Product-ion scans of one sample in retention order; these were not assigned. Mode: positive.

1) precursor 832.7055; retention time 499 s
832.6938:100
797.6668:22
561.4525:14
589.4811:13
519.4402:9
772.5573:7
571.4729:6
815.6554:4
549.4922:4
559.4005:3

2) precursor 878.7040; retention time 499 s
878.7105:100
437.3413:24
655.5101:13
543.3795:11
843.7058:7
431.2598:7
319.1312:6
525.3021:5
325.2152:4
587.4659:4

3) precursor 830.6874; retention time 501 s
830.6760:100
813.6627:24
587.4629:16
559.4341:12
533.4221:8
545.4551:7
561.4539:5
184.0723:3
770.5356:2
589.4845:2

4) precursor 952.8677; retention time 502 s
952.8619:100
935.8470:91
779.7675:16
899.8252:15
121.0633:14
917.7491:7
797.7733:7
917.8406:6
917.8112:4
892.7225:4

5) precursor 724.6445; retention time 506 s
724.6398:100
88.1120:26
664.4553:19
608.3978:5
605.5547:4
671.6603:3
607.4003:2
496.2671:2
552.3254:2
467.4039:2

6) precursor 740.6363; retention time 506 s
740.6426:100
467.3730:34
551.5024:13
599.5015:6
88.1123:5
441.3233:4
577.5131:3
697.4848:2
565.5244:2
723.6057:2

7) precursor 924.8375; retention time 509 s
646.5472:100
645.5406:39
534.5253:22
907.8079:17
301.1427:16
302.1454:6
137.0604:5
653.4791:4

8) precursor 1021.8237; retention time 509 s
907.8162:100
1021.8190:99
1004.8016:88
924.8422:86
889.7913:19
137.0580:15
753.7512:11
941.8113:6
771.7525:6
941.8364:6

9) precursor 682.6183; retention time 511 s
382.3045:100
605.5407:91
383.3070:84
665.4590:77
381.2966:65
380.2887:26
384.3199:16
609.3993:16
385.3235:13
604.5452:12

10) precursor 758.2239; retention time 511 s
758.2220:100
281.0514:20
503.1075:17
429.0883:12
341.0184:9
415.0361:7
355.0703:7
221.0836:4
184.0724:4
147.0646:2

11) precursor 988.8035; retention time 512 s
988.7961:100
891.8220:54
908.8501:26
873.8022:11
121.0645:9
971.7755:5
753.7461:5

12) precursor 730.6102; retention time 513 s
589.5875:100
489.3913:22
184.0722:20
487.3762:9

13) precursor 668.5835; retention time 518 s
668.5881:100
650.6431:30
633.5760:27
395.3162:24
369.3005:18
577.5162:17
381.2996:15
591.5360:10
397.3304:8
370.3387:7

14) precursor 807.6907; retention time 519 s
807.6920:100
790.6680:22
534.4244:10
564.4666:9
536.4398:9
548.4771:5
550.4923:5
563.4713:5
535.4375:5
533.4224:5

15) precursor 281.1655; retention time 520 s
151.0271:100
150.0260:87
149.0224:65
281.1654:33
207.0913:26
206.0867:14
205.0840:5
122.0307:5

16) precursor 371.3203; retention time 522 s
371.3158:100
129.0524:62
59.0622:32
354.3638:28
147.0681:27
241.1781:25
101.0598:20
268.9792:19
111.0417:15
83.0516:15

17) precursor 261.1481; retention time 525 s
98.9756:100
158.9920:43
141.0051:22
119.0851:20
99.9788:19
140.0004:15
159.0291:8

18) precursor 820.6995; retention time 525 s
549.4868:100
547.4662:68
803.6749:28
548.4766:14
577.5173:14
575.5044:11
561.4604:9
521.4432:8
785.6493:8
184.0733:6

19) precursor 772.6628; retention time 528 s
772.6555:100
437.3416:45
325.2163:15
531.3818:10
549.4688:8
331.3006:6
419.2556:5
213.0912:4
184.0738:3
643.5051:3

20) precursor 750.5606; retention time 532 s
750.5582:100
697.6838:25
733.7083:9
88.1122:8
715.6887:6
679.6776:3
59.0619:2
551.4954:2
690.5387:1
550.4899:1

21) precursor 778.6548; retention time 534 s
778.6591:100
521.4572:69
519.4416:38
743.6231:8
547.4749:5
761.6292:4
493.4265:4
507.4034:3
88.1122:3

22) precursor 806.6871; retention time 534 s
806.6877:100
789.7715:59
575.5009:51
549.4826:17
735.7392:15
753.7523:14
547.4736:14
771.7656:10
789.6586:9
533.4223:6

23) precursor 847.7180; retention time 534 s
576.5048:100
575.5035:83
547.4725:45
548.4739:41
578.5224:25
830.7089:18
829.7192:13
577.5227:12
574.4908:11
550.4905:11

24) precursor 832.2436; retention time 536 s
832.2418:100
355.0703:21
281.0511:7
221.0836:4
503.1098:4
547.4712:4
429.0901:4
341.0178:3
415.0357:3
815.6785:2

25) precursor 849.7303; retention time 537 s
578.5233:100
576.5093:93
550.4905:60
549.4867:51
577.5166:47
575.5010:37
832.7311:18
548.4695:14
575.5239:11
831.7371:11

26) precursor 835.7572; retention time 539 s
818.6971:100
562.4556:85
564.4710:74
561.4492:42
550.4906:40
563.4658:38
549.4869:19
548.4759:19
576.5062:9
547.4701:9

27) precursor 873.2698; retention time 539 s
873.2666:100
59.0624:4
575.5044:3
601.5150:3
865.6788:3
573.4843:2
870.4684:2
574.4964:1
576.5250:1
576.5042:1

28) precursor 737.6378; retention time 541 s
737.6412:100
493.4156:21
494.4213:21
495.4297:10
492.4100:10
496.4354:7
522.4443:4
521.4446:4
520.4351:3
702.5764:3

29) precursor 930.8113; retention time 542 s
930.7988:100
631.4921:40
603.5320:12
913.7506:6
88.1123:5
293.2102:4
895.7394:4

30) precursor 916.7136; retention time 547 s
881.7568:100
601.5164:94
899.7708:48
599.5049:40
549.4882:27
821.4722:17
617.5138:15
619.5297:13
603.5298:7
339.2906:6

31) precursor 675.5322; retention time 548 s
675.5298:100
421.3027:15
640.6263:14
360.3528:5
673.3875:1
657.5297:1

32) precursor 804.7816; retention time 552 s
547.4722:100
751.7347:15
769.6317:10
549.4870:8
787.7546:7

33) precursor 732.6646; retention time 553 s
732.6602:100
184.0721:54
591.5699:19
715.6396:13
641.6338:8
149.1312:3
680.6289:3
137.1313:2
135.1166:2

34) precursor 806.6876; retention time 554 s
549.4869:100
806.6879:68
547.4717:52
535.4344:6
789.6558:5
521.4535:4

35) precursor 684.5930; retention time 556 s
379.3366:100
684.5948:91
395.3310:22
667.5684:6
413.3441:4

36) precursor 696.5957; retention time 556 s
696.6005:100
661.6110:60
397.3653:33
365.3210:32
339.2882:26
381.3147:6
369.3530:3
679.5825:3

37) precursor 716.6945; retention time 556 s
716.6924:100
575.5007:63
59.0628:22
699.5857:9
601.5107:5

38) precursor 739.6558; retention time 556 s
739.6567:100
495.4300:32
496.4364:27
494.4272:19
522.4531:11
521.4457:10
467.4035:8
493.4265:6
468.4030:6
466.3963:6

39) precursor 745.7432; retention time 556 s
519.4396:100
745.7409:78
604.5358:56
88.1122:47
491.4088:40
545.4539:12
709.7086:12
547.4735:12
727.6214:11
727.7335:8

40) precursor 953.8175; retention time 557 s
640.6259:100
279.1600:33
675.6637:31
936.7595:11
205.0852:5
658.6384:5
589.4790:5
149.0234:5
576.5048:4
895.7388:4

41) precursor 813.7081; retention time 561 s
548.4770:100
570.4599:94
494.4302:90
542.4302:86
796.6552:79
492.4135:72
493.4238:51
491.4107:46
547.4741:45
541.4224:38

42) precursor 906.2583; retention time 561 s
906.2615:100
429.0890:18
355.0690:11
341.0176:4
281.0510:4
221.0847:3
503.1074:2
295.1039:1
415.0367:1
547.4743:1

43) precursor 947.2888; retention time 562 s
947.2850:100
59.0622:4
930.7724:1
600.4621:1
599.4423:1
537.3046:1
593.3724:1
88.1101:1
102.1251:1
911.6234:1

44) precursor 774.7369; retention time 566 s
756.7259:100
774.7316:37
208.2056:18
547.4738:17
502.5007:15
503.4106:10
193.1595:8

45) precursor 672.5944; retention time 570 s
672.5923:100
365.3210:93
381.3171:17
399.3280:7
655.5654:5

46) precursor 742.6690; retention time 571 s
742.6680:100
601.5185:20
366.3239:10
88.1124:7
365.3194:6
525.4748:4
496.4387:3
740.3276:3
524.4733:3
495.4449:3

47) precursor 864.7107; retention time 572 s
864.7205:100
591.4996:50
847.7361:28
519.4421:14
545.4584:12
551.5031:10
621.4904:10
549.4884:9
623.5051:9
577.5200:7

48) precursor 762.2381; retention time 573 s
519.4416:100
184.0731:97
491.4141:35
521.4590:32
577.5190:31
762.2364:25
549.4893:14
547.4755:13
185.0792:10
489.3896:8

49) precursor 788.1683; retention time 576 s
547.4686:100
184.0723:50
545.4576:43
549.4828:37
517.4221:36
603.5305:29
575.5053:10
521.4560:10
519.4353:9
771.7657:7

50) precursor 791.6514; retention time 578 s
548.4719:100
547.4683:83
520.4413:82
519.4376:67
311.2569:20
576.5052:18
774.6674:16
312.2609:15
492.4119:13
550.4940:12

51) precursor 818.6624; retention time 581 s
575.4938:100
574.4908:87
547.4637:71
546.4598:61
577.5092:55
576.5059:45
521.4480:40
520.4446:39
801.6901:37
573.4871:33

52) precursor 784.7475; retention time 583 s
784.7507:100
184.0726:20
208.2068:13
530.5294:13
528.5118:10
234.2253:5
766.7949:4
502.5024:4
206.1902:3
500.4869:3

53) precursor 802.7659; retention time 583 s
784.7576:100
766.7850:18
208.2057:13
530.5286:12
575.5024:8
502.5012:5
547.4700:5
531.4385:4

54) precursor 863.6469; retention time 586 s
88.1128:100
576.5067:58
604.5383:32
575.5020:29
863.6448:23
89.1159:13
603.5352:12
548.4751:9
547.4705:7
846.7236:5

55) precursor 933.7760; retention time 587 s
873.6512:100
662.5794:22
576.5092:14
874.6377:10
547.4772:8
548.4775:7
633.5436:7
661.5771:7
604.5406:7
590.4803:5

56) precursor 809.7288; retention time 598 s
809.7315:100
537.4780:18
538.4817:16
536.4717:13
549.4776:9
550.4869:9
535.4672:6
565.5125:4
548.4797:4
564.4974:3

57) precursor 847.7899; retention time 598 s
576.5002:100
574.4903:97
575.4957:92
550.4874:76
830.7291:75
549.4824:62
548.4727:49
573.4844:47
604.5300:37
547.4656:35

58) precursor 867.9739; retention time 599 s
549.4855:100
547.4670:60
597.4850:48
595.4731:37
851.7183:35
625.5195:19
578.5099:15
850.7444:14
577.5173:14
311.2567:14

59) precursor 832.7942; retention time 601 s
561.4861:100
547.4710:78
575.5027:48
533.4565:39
535.4723:29
573.4879:28
589.5196:18
815.7133:17
559.4731:11
603.5356:6

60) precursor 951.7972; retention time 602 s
951.7909:100
578.5118:13
611.4533:12
891.6783:12
634.5927:11
660.5911:10
609.4360:9
934.8428:7
576.4881:7
299.2001:6

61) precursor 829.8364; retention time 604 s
575.5022:100
547.4711:46
811.7233:9

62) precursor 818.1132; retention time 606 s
547.4730:100
575.5082:25
519.4445:7
801.6922:6

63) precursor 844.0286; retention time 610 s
573.4899:100
547.4734:53
575.5032:22
827.7129:13
601.5184:12
808.7997:12
790.7852:11
571.4680:11
545.4586:10
572.4645:8

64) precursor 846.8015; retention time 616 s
575.5020:100
547.4713:73
573.4877:47
549.4882:35
603.5349:31
829.7293:16
605.5505:13
577.5182:9
551.5039:6
545.4559:5

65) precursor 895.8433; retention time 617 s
895.8403:100
88.1127:15
89.1156:4
827.7159:2
575.5084:1
827.6774:1
551.4870:1
765.7408:1
878.7333:1

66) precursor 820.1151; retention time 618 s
549.4856:100
547.4716:93
548.4794:42
521.4579:9
520.4520:8
577.5302:8
575.4907:8
237.2204:5
577.5034:4
576.5033:4

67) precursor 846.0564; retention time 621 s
575.5051:100
547.4712:42
574.4944:32
573.4875:25
548.4753:17
549.4886:12
829.7193:4

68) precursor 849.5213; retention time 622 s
576.5062:100
575.5024:95
578.5206:94
577.5174:85
550.4898:82
549.4869:79
548.4761:25
552.5084:24
832.7485:17
551.5026:16

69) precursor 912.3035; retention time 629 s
912.3106:100
608.8585:19
609.8647:16
591.5348:14
607.8527:13
610.8755:11
611.8751:8
905.7610:4
612.8773:4
895.7682:3

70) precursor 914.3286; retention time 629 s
914.3295:100
610.8714:31
609.8664:28
611.8796:24
612.8835:12
613.8846:4
617.5460:4
615.5342:4
601.5198:3
592.5347:3

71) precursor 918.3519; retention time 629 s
918.3522:100
613.8912:87
614.8955:11
612.8843:11

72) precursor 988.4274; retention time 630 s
988.4348:100
906.7615:11
88.1119:10
575.4989:4
699.6465:2
601.5317:2
549.4868:1
715.6349:1
144.0976:1
603.5483:1

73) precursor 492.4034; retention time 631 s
102.1282:100
492.3985:63

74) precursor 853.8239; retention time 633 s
579.5262:100
580.5294:90
578.5231:57
553.5106:35
552.5047:33
554.5141:27
551.4983:22
577.5201:12
581.5411:12
582.5435:10

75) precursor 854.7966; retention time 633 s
854.7980:100
580.5289:35
581.5308:27
579.5261:24
553.5085:11
554.5126:10
578.5210:9
552.5001:8
555.5143:6
551.4963:4

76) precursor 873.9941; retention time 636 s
575.5029:100
602.5228:73
574.4913:68
576.5042:64
573.4908:38
601.5189:38
603.5375:36
856.7504:19
577.5190:13
600.5114:5

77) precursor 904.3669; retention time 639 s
604.5363:100
603.5322:60
605.5414:48
602.5228:27
606.5526:27
601.5192:12
607.5566:11
632.5696:8
887.7981:8
574.4914:7

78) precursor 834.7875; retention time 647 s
563.5350:100
834.7792:68
537.5271:16
547.4716:14
535.5063:8
561.5228:8
817.7520:6
575.5079:6
591.5773:5
549.4831:4

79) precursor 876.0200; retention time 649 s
576.5065:100
575.5026:55
604.5381:53
603.5348:28
577.5195:17
602.5183:15
578.5209:13
858.7631:9
601.5187:6

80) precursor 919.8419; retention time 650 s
919.8502:100
620.5708:28
604.5388:15
619.5660:14
603.5338:8
648.5969:6
576.5066:4
59.0627:2
575.5015:2
647.5965:2

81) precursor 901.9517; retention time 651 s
602.5200:100
601.5151:52
603.5336:45
604.5344:44
884.7756:16

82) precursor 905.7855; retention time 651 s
606.5518:100
605.5488:76
604.5374:75
634.5841:67
576.5065:60
603.5341:54
575.5032:46
633.5819:44
608.5681:30
632.5701:30

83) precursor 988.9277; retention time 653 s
988.9219:100
102.1278:13
88.1127:3

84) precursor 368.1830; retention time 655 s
88.1128:100
89.1156:48
90.1163:8
159.1137:5
146.1004:5
102.1286:5
307.9550:4

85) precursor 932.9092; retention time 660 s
633.5790:100
603.5323:72
661.6108:40
575.5015:37
915.8372:14
631.5656:13
659.5971:10
605.5457:8
577.5170:6
635.6028:5

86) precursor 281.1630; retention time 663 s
151.0280:100
150.0270:78
149.0231:57
281.1652:28
207.0912:20
206.0902:10
205.0895:5
122.0329:4

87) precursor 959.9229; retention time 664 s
660.6011:100
662.6163:85
602.5240:78
688.6338:57
659.5975:53
601.5198:51
661.6145:44
942.8591:31
687.6285:25
574.4921:22

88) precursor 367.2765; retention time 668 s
88.1132:100
89.1165:36

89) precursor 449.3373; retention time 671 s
59.0618:100

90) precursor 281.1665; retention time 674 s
151.0276:100
150.0256:88
149.0233:60
281.1661:31
207.0909:25
206.0896:9
122.0283:5
121.0294:4

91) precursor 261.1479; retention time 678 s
98.9779:100
242.9682:74
79.0592:42
124.1129:26
201.0754:25

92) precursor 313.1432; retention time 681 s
149.0212:100
91.0540:94
313.1444:65
205.0842:30
295.2549:9
239.0678:9
121.0254:7
65.0410:4
281.2556:4

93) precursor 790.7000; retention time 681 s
790.6901:100
519.4361:37
547.4703:29
605.5510:6
549.4800:3
311.2578:2

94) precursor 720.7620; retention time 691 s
720.7581:100
579.5276:52
283.2620:34
255.2309:24
703.7344:20
449.5068:16
265.2525:13
237.2217:11
421.4765:11
605.5444:8

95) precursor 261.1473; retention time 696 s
98.9762:100
201.0638:83
159.0346:64
242.9816:45
142.0253:35
139.9973:35
123.0804:32
116.0841:24
226.1840:16
160.0387:14

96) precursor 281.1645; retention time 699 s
151.0285:100
150.0260:80
149.0229:57
281.1653:31
207.0921:25
206.0883:10

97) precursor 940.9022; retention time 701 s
940.9063:100
643.6374:36
669.6566:22
641.6275:15
923.8828:8
855.7300:3

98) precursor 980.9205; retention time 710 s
980.9158:100
681.6331:16
698.6600:10
149.1308:1
599.5521:1
395.3678:1
189.1633:1
203.1780:1
135.1164:1
217.1934:1

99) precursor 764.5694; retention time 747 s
764.5744:100
579.5350:21
493.4256:16
547.4792:7
521.4575:7
102.1270:5
519.4473:4
623.4871:3
465.3580:2
623.5166:2

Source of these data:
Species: Aedes albopictus
Time: 11 days post-oviposition
Method: QTOF positive mode
Material: eggs
Treatment: short day photoperiod (8h light:16h dark), diapause
Title: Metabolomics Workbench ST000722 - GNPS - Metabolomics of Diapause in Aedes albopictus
